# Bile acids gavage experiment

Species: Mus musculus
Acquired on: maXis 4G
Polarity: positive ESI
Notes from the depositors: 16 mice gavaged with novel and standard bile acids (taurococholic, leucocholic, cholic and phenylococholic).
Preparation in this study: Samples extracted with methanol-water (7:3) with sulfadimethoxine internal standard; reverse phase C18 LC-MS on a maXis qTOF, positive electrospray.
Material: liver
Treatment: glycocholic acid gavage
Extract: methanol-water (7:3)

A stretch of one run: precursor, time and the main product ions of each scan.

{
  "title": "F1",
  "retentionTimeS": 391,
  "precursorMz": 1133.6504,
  "peak_mz": [496.3386,568.3368,590.3155,184.0740,566.3200,569.3362,520.3433,591.3268,104.1114,542.3235,518.3207,592.3315,497.3477,570.3547,546.3538,593.3397,1133.6451,544.3270],
  "h": [100,84,81,49,39,35,25,22,20,19,15,15,13,12,11,9,8,8]
}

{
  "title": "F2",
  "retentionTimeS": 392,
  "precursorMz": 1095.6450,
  "peak_mz": [642.3587,476.2743,643.3680,624.3541,643.2909,558.3193,606.3371,568.3361,104.1099,570.3594,644.3677,592.3339,518.3213,520.3392,477.2787,542.3178,454.3040,184.0749],
  "h": [100,40,38,23,19,18,15,15,13,11,10,10,8,8,8,8,7,6]
}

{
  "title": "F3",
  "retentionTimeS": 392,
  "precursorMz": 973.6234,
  "peak_mz": [520.3386,521.3395,184.0738,518.3233,522.3482,104.1113,519.3225,542.3187],
  "h": [100,27,26,25,10,8,8,5]
}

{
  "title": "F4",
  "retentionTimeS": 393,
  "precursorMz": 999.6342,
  "peak_mz": [544.3375,184.0740,546.3513,454.2897,547.3547,545.3402,104.1111,542.3242,313.2711,543.3285,568.3258,566.3196,496.3336,455.2876,544.2768,185.0798,483.2458,590.3235],
  "h": [100,82,70,32,29,26,14,11,10,10,8,8,6,6,5,5,5,5]
}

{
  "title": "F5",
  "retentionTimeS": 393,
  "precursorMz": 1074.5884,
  "peak_mz": [454.2906,455.2975,313.2749,436.2838,570.3564,568.3395,518.3193,569.3485,590.3246,592.3372,393.2358,571.3705,314.2790,520.3332,216.0623,526.2963,184.0772,437.2805],
  "h": [100,29,22,19,12,11,11,9,9,8,8,7,7,6,6,6,5,5]
}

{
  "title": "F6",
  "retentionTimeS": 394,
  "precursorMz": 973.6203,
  "peak_mz": [518.3187,496.3362,519.3214,520.3340,104.1129,497.3424,184.0757,521.3421,459.2366,183.1816,399.0621],
  "h": [100,58,25,24,20,14,12,8,7,3,3]
}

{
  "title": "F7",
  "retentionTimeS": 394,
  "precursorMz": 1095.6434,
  "peak_mz": [496.3393,518.3170,642.3608,497.3411,104.1149,520.3320,558.3074,459.2353,498.3402,568.3395,519.3124,521.3210,1013.6732,184.0950,643.3492,337.2470,642.2510,105.1147],
  "h": [100,39,28,24,22,10,10,9,7,7,6,6,6,6,5,5,5,5]
}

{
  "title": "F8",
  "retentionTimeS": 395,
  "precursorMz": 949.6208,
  "peak_mz": [496.3366,497.3440,184.0749,498.3471,104.1124,478.3250],
  "h": [100,30,11,6,5,3]
}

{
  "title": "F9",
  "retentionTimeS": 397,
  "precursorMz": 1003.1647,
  "peak_mz": [496.3383,546.3528,991.6743,518.3178,992.6829,497.3358,547.3587,519.3187,522.3436,498.3383,993.6903,520.3392,104.1100,184.0773,568.3398,523.3662,454.2913],
  "h": [100,35,32,28,19,18,16,13,8,7,7,7,6,5,5,4,3]
}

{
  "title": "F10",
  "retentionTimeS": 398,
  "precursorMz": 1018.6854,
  "peak_mz": [496.3379,522.3542,184.0742,518.3193,497.3408,519.3232,1018.6930,523.3597,520.3334,104.1111,1015.6700,521.3396,498.3400,1014.6599,1016.6683,459.2504,185.0771,524.3633],
  "h": [100,73,64,33,29,25,20,19,18,14,9,8,6,5,4,4,4,4]
}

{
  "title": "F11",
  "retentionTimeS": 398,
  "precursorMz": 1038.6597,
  "peak_mz": [496.3382,518.3184,544.3344,546.3477,519.3270,497.3344,522.3469,104.1100,1038.6522,184.0757,568.3351,545.3436,1013.6505,547.3570,599.4316,1014.6574,543.3263,520.3256],
  "h": [100,82,39,30,21,17,16,15,12,10,9,9,8,7,7,5,5,4]
}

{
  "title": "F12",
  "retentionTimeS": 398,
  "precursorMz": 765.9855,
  "peak_mz": [518.3183,184.0752,496.3380,519.3179,544.3365,104.1096,459.2501,497.3376,522.3708,520.3377,523.3489,86.1012,522.3320,486.2634,521.3466,545.3514,509.2592,385.3158],
  "h": [100,51,44,28,18,17,16,15,15,14,10,9,7,5,5,5,4,4]
}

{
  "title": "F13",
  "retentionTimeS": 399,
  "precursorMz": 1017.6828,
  "peak_mz": [496.3369,522.3530,184.0744,1017.6872,518.3199,523.3557,497.3435,519.3203,104.1113,520.3369,1013.6573,1015.6627,1014.6611,498.3434,459.2429,185.0768,625.4507],
  "h": [100,82,57,48,33,26,21,14,10,9,5,5,5,5,3,3,3]
}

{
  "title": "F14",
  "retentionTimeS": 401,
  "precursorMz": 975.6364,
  "peak_mz": [496.3375,497.3409,184.0735,104.1110,498.3459,478.3217],
  "h": [100,27,10,6,6,3]
}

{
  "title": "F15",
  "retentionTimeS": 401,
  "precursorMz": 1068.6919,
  "peak_mz": [496.3362,1066.6914,1065.6891,518.3151,497.3414,570.3588,568.3290,104.1122,522.3580,1064.6897,519.3195,544.3276,590.3243,1068.7013,592.3301,571.3565,546.3571,184.0780],
  "h": [100,29,25,23,18,15,9,9,9,9,8,7,7,6,5,5,4,4]
}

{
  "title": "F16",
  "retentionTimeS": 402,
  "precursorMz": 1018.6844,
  "peak_mz": [496.3369,522.3518,523.3531,518.3185,184.0728,497.3405,544.3340,1018.6829,104.1105,519.3207,520.3364,498.3471,524.3597,459.2459,185.0795,504.3483],
  "h": [100,74,26,26,24,24,18,15,15,9,6,4,4,3,3,3]
}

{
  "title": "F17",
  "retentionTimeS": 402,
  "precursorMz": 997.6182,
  "peak_mz": [522.3538,518.3192,496.3344,519.3215,523.3608,184.0746,520.3365,497.3366,544.3373,104.1106,504.3487,521.3387,459.2414],
  "h": [100,59,22,18,17,16,15,11,8,5,5,5,4]
}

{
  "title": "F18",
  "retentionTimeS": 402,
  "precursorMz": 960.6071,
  "peak_mz": [480.3058,339.2857,481.3118,462.2919,544.3373,522.3568,340.2923,463.2896,482.3090,184.0733,496.3409,216.0629,198.0516,518.3171,420.2557],
  "h": [100,37,31,15,13,12,10,6,6,5,4,4,4,3,3]
}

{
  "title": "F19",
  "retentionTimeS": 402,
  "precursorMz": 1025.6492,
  "peak_mz": [544.3342,546.3538,545.3396,522.3492,518.3169,104.1110,496.3379,523.3608,547.3556,519.3232,184.0745,480.3081,485.2541,497.3372,548.3609,569.3370,546.2770],
  "h": [100,37,30,20,19,13,10,9,8,8,7,7,6,5,4,4,3]
}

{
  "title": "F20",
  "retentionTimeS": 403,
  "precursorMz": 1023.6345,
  "peak_mz": [544.3360,522.3533,523.3565,545.3400,497.3392,496.3378,184.0714,524.3594,546.3561,1019.6994,104.1124,498.3424,518.3185,547.3547,504.3355,1018.6860,485.2752,480.3088],
  "h": [100,66,48,42,27,24,20,20,19,18,17,16,14,10,7,6,6,6]
}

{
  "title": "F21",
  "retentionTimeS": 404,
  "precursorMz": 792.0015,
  "peak_mz": [544.3342,522.3514,545.3359,523.3546,104.1118,518.3190,184.0761,485.2611,546.3336,524.3583,519.3176],
  "h": [100,66,32,22,21,14,10,9,5,4,4]
}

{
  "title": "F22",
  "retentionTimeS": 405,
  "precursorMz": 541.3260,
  "peak_mz": [485.2616,104.1114,486.2664,146.9837,339.2904,184.0742],
  "h": [100,40,8,5,4,3]
}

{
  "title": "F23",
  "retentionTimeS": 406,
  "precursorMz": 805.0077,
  "peak_mz": [544.3340,545.3377,104.1108,485.2599,546.3445,522.3532,184.0777],
  "h": [100,32,24,9,8,6,5]
}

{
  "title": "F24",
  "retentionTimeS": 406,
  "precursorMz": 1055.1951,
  "peak_mz": [544.3378,522.3507,545.3449,1043.7029,523.3516,1044.7042,518.3200,104.1118,519.3196,1040.6715,546.3370,520.3259,1039.6671,496.3360,1045.6980,480.3130,524.3624,560.3035],
  "h": [100,89,36,31,24,21,17,15,12,11,8,8,8,7,7,6,6,4]
}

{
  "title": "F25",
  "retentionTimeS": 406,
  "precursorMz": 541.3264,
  "peak_mz": [485.2610,104.1109,486.2642,146.9848,339.2908,184.0751],
  "h": [100,44,8,7,4,4]
}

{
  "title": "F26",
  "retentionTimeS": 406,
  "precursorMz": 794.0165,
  "peak_mz": [544.3346,522.3549,545.3428,523.3586,518.3201,104.1114,485.2625,184.0761,546.3417,105.1148,505.3371],
  "h": [100,55,32,23,16,15,11,9,5,4,3]
}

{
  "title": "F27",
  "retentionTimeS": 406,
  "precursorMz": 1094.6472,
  "peak_mz": [522.3530,523.3555,544.3369,104.1097,184.0760,518.3228,545.3372,570.3541,485.2597,569.3395,546.3446,496.3381,504.3280,1090.7073],
  "h": [100,26,22,9,8,7,6,5,4,4,4,4,3,3]
}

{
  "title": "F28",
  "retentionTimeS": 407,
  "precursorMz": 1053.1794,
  "peak_mz": [544.3315,522.3521,545.3420,523.3567,518.3176,481.3156,1044.7031,480.3067,546.3608,1043.6903,104.1117,524.3611,1039.6758,543.8608,532.3564,363.2793,545.2933,1040.6746],
  "h": [100,42,33,17,15,13,13,12,11,11,8,7,7,6,6,6,5,5]
}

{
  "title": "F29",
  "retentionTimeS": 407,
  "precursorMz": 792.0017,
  "peak_mz": [544.3337,522.3507,545.3367,518.3172,104.1118,184.0777,523.3633,546.3430,485.2650,544.2700,545.2772,260.0528,547.3900,125.0085,146.9811],
  "h": [100,35,23,20,18,14,9,9,6,5,4,4,4,4,4]
}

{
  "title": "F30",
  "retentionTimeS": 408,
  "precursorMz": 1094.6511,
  "peak_mz": [522.3519,544.3327,523.3548,104.1113,184.0763,545.3353,518.3117,570.3543,496.3374,546.3681,519.3258,571.3435,485.2633,1091.7074,524.3547,304.0836,497.3398,656.3466],
  "h": [100,37,33,18,18,15,14,11,8,8,7,6,6,5,5,4,4,4]
}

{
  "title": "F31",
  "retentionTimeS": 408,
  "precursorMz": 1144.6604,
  "peak_mz": [522.3487,544.3372,523.3491,104.1088,518.3156,545.3508,184.0760,519.3225,666.3709,496.3248,520.3215,568.3362,504.3385,497.3382,524.3519],
  "h": [100,47,26,16,15,12,11,8,6,5,5,4,4,4,3]
}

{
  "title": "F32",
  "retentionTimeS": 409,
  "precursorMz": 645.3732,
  "peak_mz": [341.3023,283.0205,342.3068,463.2176,220.0362,643.2811,188.0935,265.0074,286.0688,104.1118,339.2884,137.1373,481.2328,189.0970,385.2643,121.1058,558.3124,288.9821],
  "h": [100,36,32,19,19,16,15,14,12,12,7,7,7,6,5,5,5,5]
}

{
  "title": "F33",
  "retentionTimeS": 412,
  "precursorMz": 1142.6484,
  "peak_mz": [522.3528,544.3358,523.3542,545.3397,104.1092,519.3256,518.3261,546.3442,520.3257,485.2692,184.0744,497.3436,524.3688,496.3479,131.0823,540.3123,547.3024,86.0997],
  "h": [100,49,28,27,19,17,16,11,10,9,8,7,7,6,6,5,5,5]
}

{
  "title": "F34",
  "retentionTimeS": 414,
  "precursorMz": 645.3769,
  "peak_mz": [341.3037,188.0935,560.3309,342.3080,152.0723,220.0376,122.0637,206.1020,294.0725,140.0733,542.3235,561.3374,283.0197,170.0845,106.0694,463.2183,590.3486,643.2787],
  "h": [100,38,21,20,14,14,11,9,9,8,8,8,8,6,4,4,3,3]
}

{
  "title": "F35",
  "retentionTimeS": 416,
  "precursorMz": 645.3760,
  "peak_mz": [341.3045,188.0933,342.3072,152.0725,560.3342,542.3229,206.1041,220.0381,122.0627,561.3364,294.0739,170.0829,140.0722,189.0965,543.3270,590.3448,283.0201,134.0647],
  "h": [100,44,24,20,19,14,12,10,9,9,9,7,6,6,4,4,3,3]
}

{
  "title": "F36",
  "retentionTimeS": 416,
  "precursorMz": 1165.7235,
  "peak_mz": [522.3533,544.3370,523.3593,545.3502,518.3178,104.1090,184.0703,519.3190,570.3444,626.3679,644.3718,546.2925,571.3645,524.3561,361.2724,548.3803,666.3400,135.0046],
  "h": [100,37,23,14,12,10,9,9,9,7,7,6,6,6,5,5,5,5]
}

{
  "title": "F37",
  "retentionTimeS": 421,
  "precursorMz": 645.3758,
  "peak_mz": [341.3039,188.0921,342.3069,283.0175,560.3281,152.0724,140.0731,220.0374,294.0720,206.1018,542.3242,122.0637,643.2825,286.9889,463.2177,170.0816,561.3383,590.3428],
  "h": [100,50,22,16,16,15,15,12,12,11,10,10,9,9,8,7,6,5]
}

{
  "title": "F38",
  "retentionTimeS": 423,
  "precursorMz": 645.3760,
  "peak_mz": [341.3040,188.0922,283.0201,342.3085,152.0723,140.0726,560.3447,220.0345,122.0634,265.0117,643.2919,463.2126,294.0717,250.0492,542.3254,170.0794,561.3314,135.0056],
  "h": [100,36,23,20,17,17,16,14,12,12,9,6,6,6,6,6,5,5]
}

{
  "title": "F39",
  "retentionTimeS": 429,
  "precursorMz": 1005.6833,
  "peak_mz": [524.3669,184.0746,525.3723,522.3560,526.2849,524.2984,526.3686,547.3510,546.3536,185.0783,482.3206,506.3526,104.1089,184.0495,341.3094,115.0900,387.2207,504.3068],
  "h": [100,67,42,26,23,12,10,10,7,6,6,6,6,5,5,4,4,4]
}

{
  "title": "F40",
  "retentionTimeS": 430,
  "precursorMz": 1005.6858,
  "peak_mz": [524.3685,184.0772,526.2858,525.3737,522.3497,527.2860,524.2953,482.3092,185.0806,546.3696,523.3738,387.1545,505.3086,528.2913,667.2457,385.0409,488.2704,364.1446],
  "h": [100,50,32,23,13,11,8,7,7,7,5,5,5,5,4,4,4,4]
}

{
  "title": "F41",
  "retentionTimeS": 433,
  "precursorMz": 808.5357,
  "peak_mz": [546.3516,547.3567,184.0744,104.1110,487.2836,548.3540],
  "h": [100,35,15,12,9,4]
}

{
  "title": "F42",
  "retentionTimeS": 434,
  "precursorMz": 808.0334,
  "peak_mz": [546.3522,547.3593,184.0748,104.1115,487.2747,548.3558],
  "h": [100,25,12,11,7,3]
}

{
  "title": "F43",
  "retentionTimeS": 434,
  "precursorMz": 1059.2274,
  "peak_mz": [546.3519,524.3698,1047.7354,547.3539,1048.7468,525.3728,1049.7607,548.3575,526.3673,104.1139,1047.5161,1056.6472,1050.7134,506.3690,184.0715,1049.6567,628.4701,1047.6176],
  "h": [100,81,56,35,23,22,14,9,6,6,4,4,4,4,4,4,4,4]
}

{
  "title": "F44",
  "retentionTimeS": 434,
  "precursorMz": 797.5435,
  "peak_mz": [524.3715,546.3496,547.3553,525.3742,104.1120,184.0743,487.2773,506.3594,488.2831,548.3556,526.3779],
  "h": [100,92,32,29,23,11,10,4,4,4,3]
}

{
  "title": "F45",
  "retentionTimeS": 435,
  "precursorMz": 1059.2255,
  "peak_mz": [546.3502,524.3683,547.3496,1047.7312,525.3655,1048.7306,104.1071,546.2804,1049.7523,524.2935,526.3655,931.3503,207.2097,527.3916,858.8904],
  "h": [100,45,31,16,9,7,6,4,4,4,4,3,3,3,3]
}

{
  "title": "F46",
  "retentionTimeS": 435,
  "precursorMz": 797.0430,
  "peak_mz": [546.3512,524.3704,525.3729,547.3580,184.0747,104.1103,526.3668,548.3524,506.3651,507.3690,487.2836,451.2259],
  "h": [100,66,24,23,21,15,10,7,5,4,4,3]
}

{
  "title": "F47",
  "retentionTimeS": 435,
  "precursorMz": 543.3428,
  "peak_mz": [487.2784,104.1110,488.2821,146.9840,86.1023],
  "h": [100,47,10,8,3]
}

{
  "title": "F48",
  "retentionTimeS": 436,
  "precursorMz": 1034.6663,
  "peak_mz": [524.3676,546.3488,525.3749,104.1107,184.0761,547.3643,548.3575,487.2810,526.3751,725.5524,136.0848,756.5731,525.3287,341.3151,251.1069,546.2943],
  "h": [100,79,45,42,18,10,10,9,6,6,5,5,5,5,4,4]
}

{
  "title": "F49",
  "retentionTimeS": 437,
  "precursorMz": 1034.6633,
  "peak_mz": [524.3669,525.3669,546.3565,547.3652,487.2777,184.0742,725.5239,526.3809,258.1136,657.3408,854.4498],
  "h": [100,31,24,18,12,8,7,7,7,6,5]
}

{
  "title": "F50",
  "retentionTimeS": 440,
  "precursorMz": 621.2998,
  "peak_mz": [283.0161,341.3038,540.0059,155.0112,361.2809,342.2982,146.9850,541.0203,104.1096,265.0054,455.9734,475.9856,413.9639,137.1007,80.9512,268.0020,558.0143,261.0295],
  "h": [100,89,50,34,30,27,24,24,21,20,19,18,17,16,16,16,16,16]
}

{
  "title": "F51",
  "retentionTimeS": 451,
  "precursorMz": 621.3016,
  "peak_mz": [341.3047,283.0172,265.0059,443.2519,540.0002,342.3082,477.9849,203.0539,558.0138,357.0501,415.9667,335.0736,362.2765,381.2894,284.0220,393.9647,135.0075,98.9921],
  "h": [100,65,56,37,26,25,14,13,11,10,10,9,9,8,8,8,7,7]
}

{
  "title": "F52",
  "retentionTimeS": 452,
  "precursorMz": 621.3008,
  "peak_mz": [341.3050,283.0196,342.3085,443.2512,265.0078,461.2582,155.0165,540.0041,176.9977,203.0570,120.9732,462.2667,361.2798,357.0638,195.0070,621.2982,488.2765,335.0689],
  "h": [100,65,29,29,27,13,13,13,9,8,8,7,7,7,7,7,6,6]
}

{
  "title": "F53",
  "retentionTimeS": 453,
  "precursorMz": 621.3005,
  "peak_mz": [341.3018,283.0165,342.3058,265.0058,443.2466,176.9947,540.0036,203.0511,357.0520,98.9888,461.2617,363.2954,477.9895,155.0121,444.2539,95.0917,317.0509,173.0243],
  "h": [100,76,30,27,26,15,14,11,11,9,9,6,6,6,5,4,4,4]
}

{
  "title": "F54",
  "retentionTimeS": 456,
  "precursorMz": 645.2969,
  "peak_mz": [465.2311,286.9900,466.2271,645.2969,283.0146,305.0031,361.2686,463.2149,643.2888,93.0794,268.9788,253.1018,470.3689,467.2308,109.0701,213.0781,140.0724,304.9716],
  "h": [100,95,27,15,15,13,10,10,9,9,9,8,8,8,7,7,6,6]
}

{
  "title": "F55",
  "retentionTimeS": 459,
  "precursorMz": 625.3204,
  "peak_mz": [283.0189,623.3113,341.3037,622.0295,443.2495,265.0088,342.3068,461.2668,176.9942,203.0516,623.0197,625.3140,540.0089,357.0489,284.0206,155.0079,266.0157,98.9872],
  "h": [100,59,46,45,41,33,21,19,16,13,8,8,8,7,7,7,7,7]
}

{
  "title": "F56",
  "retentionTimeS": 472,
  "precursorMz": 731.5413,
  "peak_mz": [377.2645,184.0741,378.2663,185.0806],
  "h": [100,96,26,5]
}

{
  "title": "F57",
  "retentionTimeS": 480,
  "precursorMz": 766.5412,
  "peak_mz": [184.0742,625.5206,185.0730,626.5284,339.2911,186.0791,762.5921,340.2895,490.2935,627.5251,101.0588,219.1842,101.1009,86.1038,763.5907,638.3303,244.9800,121.1040],
  "h": [100,22,15,10,8,7,6,5,5,5,5,4,4,4,4,4,4,3]
}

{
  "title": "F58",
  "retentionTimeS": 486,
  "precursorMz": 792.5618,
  "peak_mz": [184.0757,185.0776,133.0881,649.5104,606.5596,732.4998,146.9898,139.1123,186.1366,417.2478,731.5028,566.8728,605.5414,99.1228,313.2664,195.0081,206.0617,213.1692],
  "h": [100,13,10,9,8,7,7,6,6,5,5,5,5,5,5,5,5,4]
}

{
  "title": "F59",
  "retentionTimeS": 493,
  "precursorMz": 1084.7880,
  "peak_mz": [756.5513,757.5540,758.5561,697.4786,374.2115,373.2073],
  "h": [100,39,14,7,4,3]
}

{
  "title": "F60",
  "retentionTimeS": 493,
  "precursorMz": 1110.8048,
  "peak_mz": [782.5674,783.5705,784.5787,756.5511,724.4966,778.5363,723.5028,757.5834,601.5004],
  "h": [100,53,12,8,7,5,4,3,3]
}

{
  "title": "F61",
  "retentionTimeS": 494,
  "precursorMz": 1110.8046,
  "peak_mz": [782.5696,783.5720,723.4846,784.5948,756.5440,184.0788,757.5304,778.5172,779.5415,783.4821,724.5068,808.6036,780.5628],
  "h": [100,33,14,11,10,7,7,4,4,4,4,3,3]
}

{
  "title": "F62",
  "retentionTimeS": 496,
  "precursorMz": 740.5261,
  "peak_mz": [184.0748,379.2817,185.0747,186.0794,381.2848,599.4893,380.2836,383.1747,600.4966,363.1367,264.2605,349.2099,203.1664,109.1033,249.0608,145.1267,209.0855,391.2456],
  "h": [100,16,16,9,7,6,6,5,5,4,4,4,4,4,4,4,4,4]
}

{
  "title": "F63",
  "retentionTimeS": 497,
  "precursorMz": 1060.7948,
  "peak_mz": [756.5484,757.5540,758.5567,697.4795,146.9836],
  "h": [100,48,12,9,3]
}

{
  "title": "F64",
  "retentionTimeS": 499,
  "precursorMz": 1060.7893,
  "peak_mz": [756.5493,757.5556,758.5563,754.5594,697.4695,146.9849,86.1035,623.1306,281.1709,152.0831,698.4684,573.4807,349.2159,733.3710,931.5782,752.5738,756.6512,355.2941],
  "h": [100,42,12,6,5,5,5,4,4,4,4,4,4,4,4,3,3,3]
}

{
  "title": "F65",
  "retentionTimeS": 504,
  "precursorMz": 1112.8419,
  "peak_mz": [756.5510,757.5506,782.5637,697.4699,758.5603,783.5837,784.5850,808.5766,86.1056,724.4910],
  "h": [100,34,22,12,11,9,5,4,3,3]
}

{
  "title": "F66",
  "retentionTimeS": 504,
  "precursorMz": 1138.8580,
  "peak_mz": [782.5626,783.5644,784.5778,808.5912,778.5443,779.5339,780.5658,809.5791,809.6612,804.5388,723.4668,599.5028,723.5316,833.5709,782.4007,87.0987,122.0220],
  "h": [100,46,16,11,9,6,6,5,5,4,4,4,3,3,3,3,3]
}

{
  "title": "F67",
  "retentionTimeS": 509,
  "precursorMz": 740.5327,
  "peak_mz": [184.0725,599.4966,146.9860,185.0752,186.0694,119.0920,379.2814,191.1319,736.5720,270.9371,560.4669,313.2646,137.0568,600.5179,380.2808,95.0855,325.2057,125.0001],
  "h": [100,13,11,9,7,7,7,6,5,5,5,5,5,5,4,4,4,4]
}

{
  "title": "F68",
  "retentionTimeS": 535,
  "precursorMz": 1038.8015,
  "peak_mz": [756.5452,757.5465,758.5543,697.4966,291.1633,146.9912,327.2241,574.5110,205.1486,758.4720,757.4814],
  "h": [100,42,13,12,8,7,6,6,5,5,4]
}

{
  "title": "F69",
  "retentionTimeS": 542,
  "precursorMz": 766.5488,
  "peak_mz": [184.0749,185.0772,625.5159,186.0788,164.0111,147.1041,133.0895,146.9878,339.2838,117.0902],
  "h": [100,13,11,11,8,7,6,5,5,3]
}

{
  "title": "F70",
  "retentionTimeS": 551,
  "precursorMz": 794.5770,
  "peak_mz": [184.0742,146.9836,86.1016,191.1290,185.0797,133.0918,651.5419,178.1176,733.5153,164.0142,645.4952,147.1054,104.1133,115.1119,599.4939,80.0628,347.1901,731.4756],
  "h": [100,18,13,10,9,8,8,8,6,6,6,6,5,5,5,5,5,4]
}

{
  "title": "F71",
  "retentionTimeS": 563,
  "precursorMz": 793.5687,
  "peak_mz": [184.0734,191.1294,146.9824,147.1050,133.0882,89.0633,679.4536,249.1594,177.1158,650.5283,527.3113,227.1190,727.5610,117.0886,551.3385,655.5616,164.0033,311.2092],
  "h": [100,16,14,11,7,7,6,5,5,5,5,5,5,5,5,4,4,4]
}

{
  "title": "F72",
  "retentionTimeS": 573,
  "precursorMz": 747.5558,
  "peak_mz": [184.0745,185.0795,606.5535,605.5454,387.2881,361.2736,164.0096,186.0827,463.2354,602.5132,187.1195,271.1102,125.0027,237.1135,103.0814,707.4961,364.2582,155.0724],
  "h": [100,11,10,9,9,7,6,6,5,5,4,4,4,4,4,4,4,4]
}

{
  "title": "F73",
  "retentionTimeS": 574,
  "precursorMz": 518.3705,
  "peak_mz": [361.1941,305.1330,417.2599,418.2628,249.0645,362.2008,473.3205,184.0781,135.0035,463.2348,380.9477,323.1500,447.2432,379.2200],
  "h": [100,38,32,22,15,14,14,8,6,6,6,5,5,5]
}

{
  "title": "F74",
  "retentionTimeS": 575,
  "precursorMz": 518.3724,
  "peak_mz": [361.1932,417.2591,305.1266,362.1971,473.3176,123.0544,155.1173,176.0585,361.1415,153.0165,184.0763,159.1193,363.1703,306.1348,245.1165,282.3097],
  "h": [100,31,27,25,15,5,5,5,5,4,4,4,4,4,4,4]
}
